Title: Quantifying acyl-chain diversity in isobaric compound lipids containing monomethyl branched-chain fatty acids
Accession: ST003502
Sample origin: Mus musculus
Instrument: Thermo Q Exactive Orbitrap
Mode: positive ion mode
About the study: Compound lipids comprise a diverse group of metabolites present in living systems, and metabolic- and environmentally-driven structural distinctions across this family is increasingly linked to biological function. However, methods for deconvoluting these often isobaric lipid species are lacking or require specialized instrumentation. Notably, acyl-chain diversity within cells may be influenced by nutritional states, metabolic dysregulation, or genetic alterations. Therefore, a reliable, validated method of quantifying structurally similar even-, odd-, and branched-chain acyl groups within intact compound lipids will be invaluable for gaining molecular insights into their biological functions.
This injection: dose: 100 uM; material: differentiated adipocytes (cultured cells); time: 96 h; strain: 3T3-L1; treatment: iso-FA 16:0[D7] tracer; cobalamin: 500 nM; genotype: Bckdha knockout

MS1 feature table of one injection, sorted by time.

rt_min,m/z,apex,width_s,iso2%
21.42,320.3171,1.6e6,6,-
21.42,704.5567,3.7e5,5,-
21.42,614.5134,3.5e5,8,-
21.43,752.5565,6.7e5,9,-
21.43,602.5729,4.3e5,5,-
21.43,640.5282,4.0e5,7,-
21.43,647.6306,3.4e5,5,-
21.45,730.5739,2.5e6,8,14
21.45,816.6471,1.5e6,13,-
21.45,789.6499,3.8e5,5,-
21.45,669.6155,3.5e5,5,-
21.48,780.5897,5.1e5,6,-
21.49,790.6298,1.3e6,6,18
21.49,842.6626,7.5e5,9,15
21.49,817.6503,7.1e5,14,-
21.49,794.7143,5.2e5,6,-
21.49,826.6674,4.4e5,7,-
21.49,735.6269,3.7e5,7,-
21.50,851.6388,7.1e5,5,21
21.50,694.5977,6.4e5,16,-
21.50,903.6536,4.1e5,7,-
21.50,838.6288,2.9e5,9,-
21.52,760.5847,3.7e5,3,-
21.53,647.5947,9.8e5,8,13
21.53,671.5215,6.2e5,15,14
21.53,893.6244,3.4e5,7,46
21.56,906.2589,4.7e5,5,69
21.58,586.5400,3.5e6,6,-
21.58,603.5342,1.4e6,6,9
21.58,633.4850,1.3e6,7,11
21.58,607.4693,7.3e5,6,-
21.58,1212.0338,4.7e5,5,38
21.58,659.5036,3.9e5,6,-
21.58,666.6013,3.8e5,7,-
21.58,1160.0024,3.7e5,5,39
21.58,621.5453,3.5e5,7,-
21.58,806.6863,3.2e5,7,-
21.59,782.6054,2.1e6,6,-
21.59,595.5291,1.0e6,7,-
21.59,808.6215,8.9e5,7,-
21.59,1186.0186,6.8e5,5,33
21.59,629.5499,5.0e5,7,-
21.59,804.5872,4.2e5,8,-
21.59,683.4988,4.1e5,6,63
21.59,668.6175,3.7e5,6,-
21.59,569.5131,3.2e5,7,-
21.61,341.3044,1.2e6,6,-
21.61,614.5351,7.0e5,10,10
21.61,645.5428,6.9e5,6,-
21.61,690.6023,6.5e5,7,12
21.62,688.5866,5.8e5,6,-
21.62,768.6345,5.7e5,8,-
21.62,311.2576,4.0e5,7,-
21.65,450.3572,3.2e6,200,-
21.65,728.5815,8.4e5,6,-
21.66,792.6707,1.9e6,6,16
21.66,630.6176,4.8e5,6,-
21.66,754.7274,4.1e5,9,20
21.66,868.6787,3.0e5,6,-
21.68,810.6822,3.3e6,6,17
21.68,848.6356,3.0e5,5,29
21.69,640.5507,3.4e6,12,10
21.69,645.5061,5.7e5,11,11
21.69,704.5819,5.4e5,6,-
21.69,602.5873,4.0e5,5,-
21.71,531.4406,7.6e5,7,9
21.71,804.5464,4.5e5,19,-
21.71,692.5816,3.2e5,23,-
21.71,784.6151,2.9e5,12,-
21.75,835.6662,3.0e6,7,20
21.75,579.5820,1.7e6,6,11
21.75,642.6386,1.2e6,7,9
21.75,680.7020,9.9e5,7,12
21.77,576.5712,1.4e6,6,8
21.77,594.5817,9.6e5,5,-
21.77,616.5640,4.3e5,6,-
21.77,622.6129,3.3e5,6,-
21.78,766.6548,2.7e6,6,13
21.78,628.6024,2.7e6,7,11
21.78,646.6131,2.4e6,7,12
21.78,604.6027,5.6e5,5,-
21.79,717.6726,1.5e6,6,15
21.79,703.6571,1.3e6,7,20
21.79,731.6884,1.1e6,6,8
21.79,668.5953,1.1e6,7,-
21.79,745.7043,9.1e5,6,-
21.79,682.5412,6.6e5,7,13
21.79,660.6043,5.8e5,7,-
21.79,390.3593,5.2e5,6,-
21.79,675.6261,4.7e5,6,-
21.79,556.5308,4.1e5,7,-
21.81,747.6830,1.3e6,9,11
21.81,752.6381,6.2e5,10,-
21.81,774.7013,3.2e5,10,-
21.81,775.7132,2.9e5,9,-
21.82,591.6547,6.1e5,7,17
21.82,778.6550,2.9e5,11,-
21.84,640.6232,7.3e5,6,-
21.85,808.7013,5.7e5,10,-
21.85,773.6989,5.4e5,10,-
21.87,704.5814,6.5e5,6,-
21.87,789.6837,5.5e5,7,-
21.90,602.5869,1.4e6,6,12
21.90,832.6638,1.4e6,7,23
21.90,620.5970,1.3e6,6,-
21.90,810.6807,9.2e5,7,-
21.90,642.5804,7.1e5,5,-
21.90,664.5874,2.9e5,7,-
21.91,687.6255,1.3e6,8,-
21.91,730.5977,7.5e5,8,-
21.91,828.6804,2.9e5,8,-
21.92,701.5115,1.3e6,7,14
21.92,707.5991,9.4e5,16,-
21.92,765.6482,4.5e5,6,-
21.92,806.6865,3.0e5,9,-
21.94,740.6387,2.3e6,10,13
21.94,736.6442,2.1e6,7,-
21.94,722.6288,2.0e6,7,-
21.94,750.6595,1.7e6,6,15
21.94,764.6759,1.2e6,7,10
21.94,409.3306,1.0e6,6,-
21.94,792.6706,8.5e5,10,-
21.94,467.3722,7.6e5,11,-
21.94,575.5025,6.1e5,6,-
21.94,717.4809,3.8e5,7,60
21.95,381.2993,3.7e6,6,-
21.95,738.6596,3.4e6,7,10
21.95,675.4955,3.0e6,7,13
21.95,383.3151,2.7e6,6,3
21.95,549.4873,2.3e6,6,-
21.95,801.6843,1.7e6,8,13
21.95,633.5059,1.6e6,12,-
21.95,745.5942,1.0e6,10,-
21.95,1296.0547,7.7e5,6,32
21.95,1049.7987,4.4e5,8,33
21.95,523.4710,4.4e5,6,-
21.95,1322.0697,4.0e5,5,51
21.95,727.5070,3.6e5,5,-
21.98,823.6660,4.0e5,7,-
22.00,766.6542,1.6e6,11,-
22.00,771.6096,7.0e5,10,15
22.01,794.6852,3.4e5,11,-
22.01,634.6123,2.9e5,5,-
22.04,675.6259,1.9e6,9,11
22.04,784.6207,1.3e6,8,-
22.04,806.6027,3.7e5,9,-
22.05,758.6051,2.8e6,6,-
22.05,706.5974,1.6e6,16,-
22.05,780.5873,8.4e5,6,-
22.05,355.2835,6.9e5,13,-
22.05,852.6844,3.6e5,7,29
22.05,802.5696,3.4e5,6,-
22.05,711.5530,3.2e5,10,-
22.08,664.5871,1.6e6,5,14
22.08,669.5425,1.1e6,5,12
22.08,820.6637,9.5e5,5,-
22.08,637.6349,5.6e5,6,-
22.08,780.6706,4.3e5,7,-
22.08,631.5551,3.5e5,9,-
22.10,615.5794,3.3e6,7,11
22.10,638.6560,2.9e6,6,11
22.10,652.6716,1.8e6,6,11
22.10,310.3099,1.7e6,6,-
22.10,798.6810,7.1e5,5,13
22.10,1208.1710,7.0e5,5,45
22.10,309.3259,5.3e5,5,-
22.10,974.7503,5.3e5,6,20
22.10,341.3045,4.8e5,6,-
22.10,822.6745,4.7e5,7,-
22.10,996.7314,3.7e5,6,28
22.10,786.6323,3.1e5,13,-
22.11,626.5705,4.6e5,6,-
22.13,469.3283,2.9e5,36,-
22.14,860.7337,9.6e5,7,-
22.14,822.7475,5.6e5,6,-
22.14,760.6173,4.7e5,10,-
22.14,865.6889,4.6e5,7,-
22.16,415.2721,3.8e5,37,-
22.16,236.0834,3.5e5,27,-
22.17,694.5978,3.2e6,14,-
22.17,547.4720,1.5e6,7,-
22.17,836.7335,1.4e6,8,-
22.17,841.6876,1.2e6,7,-
22.17,699.5531,6.5e5,9,14
22.17,815.6704,4.5e5,5,20
22.18,673.5376,1.4e6,9,13
22.18,521.4565,3.8e5,22,-
22.20,649.6102,6.2e5,11,-
22.20,810.6380,5.5e5,6,-
22.21,720.6132,7.0e5,11,-
22.21,839.6735,3.9e5,16,-
22.23,715.6572,1.4e6,17,-
22.23,696.6854,4.8e5,6,-
22.23,634.6133,2.9e5,6,-
22.24,844.6779,7.0e5,7,17
22.26,579.5344,1.1e6,6,12
22.26,645.5427,1.0e6,6,12
22.26,605.5503,4.1e5,6,-
22.26,339.2890,3.3e5,7,-
22.27,619.5269,1.6e6,6,8
